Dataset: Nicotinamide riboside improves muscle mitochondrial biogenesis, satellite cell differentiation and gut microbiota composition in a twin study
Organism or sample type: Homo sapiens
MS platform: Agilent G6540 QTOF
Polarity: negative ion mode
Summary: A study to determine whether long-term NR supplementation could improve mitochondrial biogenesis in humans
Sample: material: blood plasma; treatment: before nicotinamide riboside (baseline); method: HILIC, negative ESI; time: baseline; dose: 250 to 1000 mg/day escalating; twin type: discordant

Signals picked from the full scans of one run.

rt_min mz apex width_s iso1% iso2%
3.37 424.996 1.1e3 3 - -
3.37 893.006 1.0e3 4 - -
3.38 352.987 1.6e3 4 - -
3.38 508.992 1.5e3 8 - -
3.38 480.996 1.5e3 43 - -
3.38 434.991 1.4e3 4 - -
3.38 208.936 1.3e3 4 - -
3.38 480.561 1.2e3 15 - -
3.38 757.003 1.2e3 28 - -
3.38 819.006 1.2e3 15 - -
3.38 283.082 1.2e3 4 - -
3.38 692.990 1.0e3 5 - -
3.39 1006.075 1.7e3 8 - -
3.39 510.996 1.6e3 10 - -
3.39 558.490 1.6e3 7 - -
3.39 482.558 1.5e3 10 - -
3.39 597.001 1.5e3 4 - -
3.39 486.997 1.5e3 38 - -
3.39 430.999 1.5e3 4 - -
3.39 460.997 1.5e3 13 - -
3.39 649.001 1.4e3 17 - -
3.39 845.003 1.4e3 37 - -
3.39 274.993 1.4e3 7 - -
3.39 663.003 1.3e3 16 - -
3.39 707.002 1.3e3 72 - -
3.39 312.993 1.2e3 7 - -
3.39 1008.072 1.2e3 7 - -
3.39 700.999 1.2e3 21 - -
3.39 704.357 1.1e3 10 - -
3.39 799.002 1.1e3 23 - -
3.39 829.000 1.1e3 9 - -
3.39 956.994 1.0e3 29 - -
3.39 192.029 1.0e3 8 - -
3.39 310.991 1.0e3 2 - -
3.39 708.350 1.0e3 10 - -
3.40 524.993 1.7e3 9 - -
3.40 404.991 1.6e3 12 - -
3.40 530.997 1.5e3 41 - -
3.40 346.995 1.5e3 24 - -
3.40 556.489 1.5e3 10 - -
3.40 382.997 1.5e3 16 - -
3.40 256.767 1.5e3 10 - -
3.40 566.997 1.5e3 73 - -
3.40 340.993 1.4e3 12 - -
3.40 380.993 1.4e3 7 - -
3.40 659.001 1.3e3 20 - -
3.40 818.998 1.3e3 12 - -
3.40 656.999 1.3e3 24 - -
3.40 408.626 1.2e3 10 - -
3.40 616.990 1.2e3 9 - -
3.40 706.354 1.2e3 14 - -
3.40 653.005 1.1e3 5 - -
3.40 674.993 1.1e3 4 - -
3.40 298.997 1.1e3 9 - -
3.40 834.991 1.0e3 9 - -
3.40 575.000 1.0e3 8 - -
3.40 370.998 1.0e3 4 - -
3.40 877.006 1.0e3 4 - -
3.41 689.002 1.7e3 15 - -
3.41 536.998 1.7e3 10 - -
3.41 386.993 1.7e3 13 - -
3.41 362.991 1.7e3 48 - -
3.41 584.997 1.6e3 23 - -
3.41 540.996 1.6e3 7 - -
3.41 548.999 1.5e3 20 - -
3.41 600.999 1.5e3 8 - -
3.41 370.992 1.5e3 7 - -
3.41 562.997 1.4e3 26 - -
3.41 426.991 1.4e3 17 - -
3.41 412.993 1.4e3 10 - -
3.41 514.996 1.4e3 18 - -
3.41 398.997 1.4e3 35 - -
3.41 499.000 1.4e3 7 - -
3.41 795.000 1.3e3 76 - -
3.41 891.008 1.3e3 15 - -
3.41 254.992 1.2e3 9 - -
3.41 719.001 1.2e3 44 - -
3.41 751.007 1.2e3 4 - -
3.41 290.997 1.2e3 4 - -
3.41 643.002 1.2e3 10 - -
3.41 592.997 1.2e3 7 - -
3.41 328.992 1.1e3 5 - -
3.41 863.007 1.1e3 20 - -
3.41 228.991 1.1e3 13 - -
3.41 722.995 1.1e3 7 - -
3.41 753.002 1.1e3 12 - -
3.41 780.284 1.1e3 11 - -
3.41 484.556 1.1e3 15 - -
3.41 849.004 1.1e3 14 - -
3.41 833.003 1.1e3 75 - -
3.41 787.009 1.0e3 10 - -
3.41 771.005 1.0e3 13 - -
3.41 789.008 1.0e3 5 - -
3.42 318.989 1.6e3 21 - -
3.42 614.997 1.6e3 11 - -
3.42 336.991 1.6e3 28 - -
3.42 490.997 1.5e3 6 - -
3.42 252.993 1.5e3 11 - -
3.42 226.996 1.5e3 6 - -
3.42 558.994 1.5e3 31 - -
3.42 725.003 1.4e3 14 - -
3.42 496.997 1.4e3 32 - -
3.42 564.999 1.4e3 24 - -
3.42 641.003 1.4e3 6 - -
3.42 731.000 1.3e3 56 - -
3.42 576.996 1.2e3 9 - -
3.42 627.001 1.2e3 37 - -
3.42 789.002 1.1e3 34 - -
3.42 280.993 1.0e3 11 - -
3.42 797.014 1.0e3 8 - -
3.43 454.998 1.7e3 11 - -
3.43 400.992 1.7e3 21 - -
3.43 521.000 1.6e3 2 - -
3.43 448.996 1.5e3 58 - -
3.43 322.995 1.5e3 6 - -
3.43 446.995 1.5e3 6 - -
3.43 664.999 1.5e3 73 - -
3.43 582.998 1.5e3 73 - -
3.43 638.997 1.5e3 37 - -
3.43 162.839 1.5e3 13 - -
3.43 679.001 1.5e3 15 - -
3.43 618.998 1.5e3 18 - -
3.43 590.996 1.4e3 67 - -
3.43 668.999 1.4e3 8 - -
3.43 556.997 1.4e3 59 - -
3.43 526.996 1.4e3 8 - -
3.43 681.002 1.4e3 38 - -
3.43 595.002 1.3e3 12 - -
3.43 270.990 1.3e3 6 - -
3.43 684.995 1.3e3 11 - -
3.43 698.997 1.2e3 5 - -
3.43 767.000 1.2e3 37 - -
3.43 911.005 1.0e3 33 - -
3.43 763.006 1.0e3 13 - -
3.43 951.006 1.0e3 54 - -
3.44 630.998 1.5e3 24 - -
3.44 468.993 1.5e3 51 - -
3.44 600.991 1.4e3 6 - -
3.44 462.999 1.4e3 6 - -
3.44 286.993 1.4e3 14 - -
3.44 492.997 1.3e3 12 - -
3.44 608.997 1.2e3 17 - -
3.44 597.006 1.2e3 6 - -
3.44 727.000 1.2e3 46 - -
3.44 554.494 1.2e3 17 - -
3.44 690.999 1.1e3 28 - -
3.44 793.001 1.1e3 28 - -
3.44 282.995 1.0e3 6 - -
3.44 732.996 1.0e3 7 - -
3.45 352.991 1.7e3 21 - -
3.45 390.995 1.6e3 28 - -
3.45 338.995 1.5e3 25 - -
3.45 474.996 1.4e3 11 - -
3.45 342.988 1.4e3 27 - -
3.45 625.001 1.3e3 13 - -
3.45 851.001 1.2e3 31 - -
3.45 330.697 1.2e3 8 - -
3.45 605.004 1.2e3 5 - -
3.45 704.997 1.1e3 7 - -
3.45 721.004 1.1e3 8 - -
3.45 772.996 1.0e3 11 - -
3.46 502.995 1.6e3 26 - -
3.46 534.997 1.4e3 22 - -
3.46 708.998 1.2e3 13 - -
3.46 442.995 1.2e3 4 - -
3.46 821.004 1.1e3 17 - -
3.47 434.996 1.7e3 37 - -
3.47 424.993 1.6e3 41 - -
3.47 587.000 1.4e3 48 - -
3.47 635.000 1.3e3 12 - -
3.47 330.700 1.2e3 16 - -
3.47 837.003 1.1e3 28 - -
3.48 637.002 1.6e3 15 - -
3.48 550.996 1.5e3 22 - -
3.48 528.994 1.4e3 12 - -
3.48 613.001 1.4e3 11 - -
3.48 602.997 1.4e3 70 - -
3.48 677.000 1.2e3 20 - -
3.48 723.003 1.2e3 20 - -
3.48 861.003 1.0e3 35 - -
3.48 206.989 1.0e3 14 - -
3.49 516.996 1.6e3 51 - -
3.49 518.992 1.4e3 24 - -
3.49 402.994 1.4e3 74 - -
3.49 652.997 1.4e3 39 - -
3.49 694.998 1.3e3 39 - -
3.49 378.993 1.3e3 8 - -
3.49 683.000 1.1e3 35 - -
3.49 871.006 1.1e3 10 - -
3.49 777.004 1.0e3 15 - -
3.49 823.000 1.0e3 12 - -
3.50 462.177 1.6e3 7 - -
3.50 580.997 1.6e3 43 - -
3.50 286.985 1.4e3 25 - -
3.50 577.003 1.2e3 7 - -
3.50 646.993 1.2e3 9 - -
3.50 815.007 1.1e3 9 - -
3.50 869.005 1.1e3 37 - -
3.50 841.002 1.1e3 27 - -
3.51 745.002 1.3e3 31 - -
3.51 525.000 1.2e3 9 - -
3.51 520.992 1.2e3 9 - -
3.51 250.996 1.0e3 4 - -
3.52 296.997 1.5e3 28 - -
3.52 494.994 1.4e3 14 - -
3.52 715.001 1.3e3 76 - -
3.52 404.996 1.2e3 4 - -
3.52 720.995 1.2e3 10 - -
3.52 769.002 1.1e3 35 - -
3.52 693.001 1.1e3 19 - -
3.52 911.016 1.0e3 9 - -
3.53 328.997 1.4e3 12 - -
3.53 474.990 1.3e3 7 - -
3.53 536.994 1.3e3 6 - -
3.53 476.995 1.2e3 15 - -
3.53 670.999 1.2e3 32 - -
3.53 711.002 1.2e3 42 - -
3.54 538.996 1.4e3 23 - -
3.54 713.002 1.4e3 53 - -
3.54 729.000 1.1e3 21 - -
3.54 240.992 1.1e3 4 - -
3.55 366.994 1.7e3 24 - -
3.55 388.998 1.4e3 8 - -
3.55 430.995 1.4e3 17 - -
3.55 392.991 1.4e3 51 - -
3.55 414.992 1.3e3 10 - -
3.55 422.995 1.3e3 5 - -
3.55 364.995 1.2e3 10 - -
3.56 314.992 1.7e3 26 - -
3.56 492.994 1.2e3 12 - -
3.57 598.997 1.4e3 18 - -
3.57 666.999 1.4e3 34 - -
3.57 454.995 1.3e3 4 - -
3.57 574.997 1.3e3 33 - -
3.58 440.992 1.6e3 11 - -
3.58 672.999 1.3e3 35 - -
3.58 737.001 1.3e3 24 - -
3.58 542.996 1.3e3 14 - -
3.58 592.999 1.2e3 15 - -
3.58 226.993 1.2e3 14 - -
3.59 554.998 1.7e3 30 - -
3.59 546.999 1.4e3 23 - -
3.59 354.989 1.3e3 10 - -
3.59 446.997 1.2e3 18 - -
3.59 511.001 1.2e3 9 - -
3.59 316.723 1.0e3 21 - -
3.60 382.998 1.7e3 9 - -
3.60 410.993 1.5e3 53 - -
3.60 687.002 1.3e3 17 - -
3.60 328.994 1.1e3 14 - -
3.60 623.001 1.0e3 6 - -
3.60 289.000 1.0e3 7 - -
3.60 124.991 1.0e3 4 - -
3.61 570.997 1.6e3 39 - -
3.61 334.991 1.6e3 18 - -
3.61 569.000 1.5e3 41 - -
3.61 717.003 1.2e3 27 - -
3.61 259.000 1.2e3 17 - -
3.61 290.995 1.1e3 9 - -
3.62 470.996 1.6e3 24 - -
3.62 426.989 1.5e3 36 - -
3.62 428.996 1.5e3 18 - -
3.62 498.995 1.3e3 28 - -
3.62 444.996 1.3e3 10 - -
3.62 650.997 1.1e3 14 - -
3.62 668.994 1.1e3 9 - -
3.62 739.003 1.1e3 22 - -
3.62 825.006 1.0e3 22 - -
3.63 540.997 1.6e3 15 - -
3.63 378.997 1.5e3 42 - -
3.63 688.994 1.1e3 6 - -
3.63 442.991 1.1e3 12 - -
3.63 197.808 1.0e3 27 - -
3.65 320.998 1.1e3 7 - -
3.65 646.997 1.1e3 10 - -
3.65 330.989 1.0e3 13 - -
3.66 370.995 1.6e3 19 - -
3.66 388.992 1.4e3 9 - -
3.66 610.999 1.2e3 39 - -
3.66 312.990 1.2e3 29 - -
3.66 818.996 1.1e3 6 - -
3.66 520.999 1.1e3 7 - -
3.66 240.989 1.1e3 4 - -
3.66 773.001 1.1e3 11 - -
3.67 512.997 1.5e3 42 - -
3.67 304.992 1.4e3 27 - -
3.67 444.990 1.3e3 29 - -
3.68 256.988 1.5e3 17 - -
3.68 616.998 1.4e3 74 - -
3.68 542.995 1.4e3 20 - -
3.68 280.985 1.3e3 13 - -
3.68 332.992 1.2e3 6 - -
3.68 859.006 1.1e3 53 - -
3.68 879.002 1.0e3 29 - -
3.69 725.000 1.3e3 29 - -
3.69 847.001 1.0e3 20 - -
3.70 520.993 1.4e3 17 - -
3.71 322.994 1.5e3 8 - -
3.71 597.000 1.5e3 51 - -
3.71 428.992 1.3e3 6 - -
3.71 644.999 1.2e3 39 - -
3.71 658.996 1.0e3 10 - -
3.72 484.994 1.6e3 24 - -
3.72 278.992 1.4e3 16 - -
3.72 230.989 1.3e3 29 - -
3.72 474.993 1.3e3 18 - -
3.72 781.002 1.1e3 28 - -
3.73 560.995 1.3e3 9 - -
3.73 650.996 1.3e3 28 - -
3.73 230.986 1.1e3 4 - -
3.74 835.002 1.4e3 45 - -
3.74 618.997 1.2e3 14 - -
3.74 119.036 1.0e3 23 - -
3.75 352.988 1.5e3 10 - -
3.75 817.007 1.1e3 9 - -
3.75 238.995 1.0e3 41 - -
3.76 302.991 1.6e3 25 - -
3.76 522.997 1.5e3 77 - -
3.76 582.990 1.4e3 6 - -
3.76 635.001 1.2e3 15 - -
3.76 643.003 1.1e3 20 - -
3.76 759.000 1.1e3 29 - -
3.76 545.000 1.1e3 8 - -
3.76 684.996 1.1e3 3 44 -
3.77 294.985 1.6e3 6 - -
3.77 306.997 1.6e3 23 - -
3.77 619.007 1.5e3 6 - -
3.77 366.990 1.5e3 7 - -
3.77 640.997 1.3e3 25 - -
3.77 585.001 1.2e3 3 - -
3.78 372.999 1.5e3 12 - -
3.78 576.997 1.3e3 26 - -
3.78 298.994 1.3e3 25 - -
3.79 416.996 1.4e3 25 - -
3.79 360.992 1.3e3 16 - -
3.79 624.993 1.3e3 12 - -
3.79 600.991 1.3e3 7 - -
3.79 743.002 1.2e3 74 - -
3.79 330.996 1.1e3 14 - -
3.79 639.003 1.1e3 8 - -
3.79 692.996 1.1e3 10 - -
3.80 412.994 1.6e3 27 - -
3.80 550.996 1.6e3 19 - -
3.80 476.991 1.5e3 10 - -
3.80 262.995 1.5e3 6 - -
3.80 552.993 1.5e3 32 - -
3.80 763.002 1.4e3 32 - -
3.80 643.001 1.3e3 43 - -
3.80 320.995 1.2e3 13 - -
3.80 250.996 1.1e3 7 - -
3.80 776.994 1.0e3 9 - -
3.81 536.998 1.6e3 36 - -
3.81 647.003 1.2e3 15 - -
3.81 752.999 1.1e3 22 - -
3.82 346.993 1.5e3 45 - -
3.82 632.997 1.5e3 38 - -
3.82 400.992 1.4e3 10 - -
3.82 288.993 1.4e3 4 - -
3.82 668.999 1.0e3 8 - -
3.83 452.995 1.6e3 30 - -
3.83 256.989 1.4e3 20 - -
3.83 428.995 1.3e3 13 - -
3.83 484.992 1.3e3 8 - -
3.83 262.991 1.1e3 7 - -
3.84 621.003 1.4e3 3 - -
3.84 661.000 1.4e3 39 - -
3.84 274.993 1.4e3 62 - -
3.84 540.992 1.4e3 12 - -
3.84 352.994 1.4e3 7 - -
3.84 430.997 1.3e3 6 - -
3.84 370.993 1.3e3 7 - -
3.84 592.998 1.1e3 21 - -
3.84 240.991 1.1e3 20 - -
3.84 821.001 1.1e3 29 - -
3.84 917.006 1.0e3 15 - -
3.85 418.993 1.6e3 56 - -
3.85 678.997 1.6e3 24 - -
3.85 482.992 1.5e3 16 - -
3.85 662.998 1.5e3 29 - -
3.85 601.000 1.3e3 25 - -
3.85 687.002 1.1e3 2 - -
3.86 502.997 1.4e3 11 - -
3.86 236.981 1.3e3 21 - -
3.86 446.995 1.3e3 7 - -
3.86 258.996 1.3e3 15 - -
3.86 312.994 1.0e3 6 - -
3.87 655.000 1.5e3 73 - -
3.87 496.991 1.0e3 4 - -
3.88 430.992 1.2e3 6 - -
3.89 314.993 1.5e3 5 - -
3.89 476.997 1.5e3 10 - -
3.89 584.998 1.4e3 47 - -
3.89 288.996 1.4e3 19 - -
3.89 565.002 1.3e3 5 - -
3.89 526.994 1.2e3 34 - -
3.89 813.003 1.1e3 37 - -
3.90 340.999 1.5e3 4 - -
3.90 648.998 1.4e3 15 - -
3.90 316.992 1.4e3 9 - -
3.90 594.996 1.2e3 5 - -
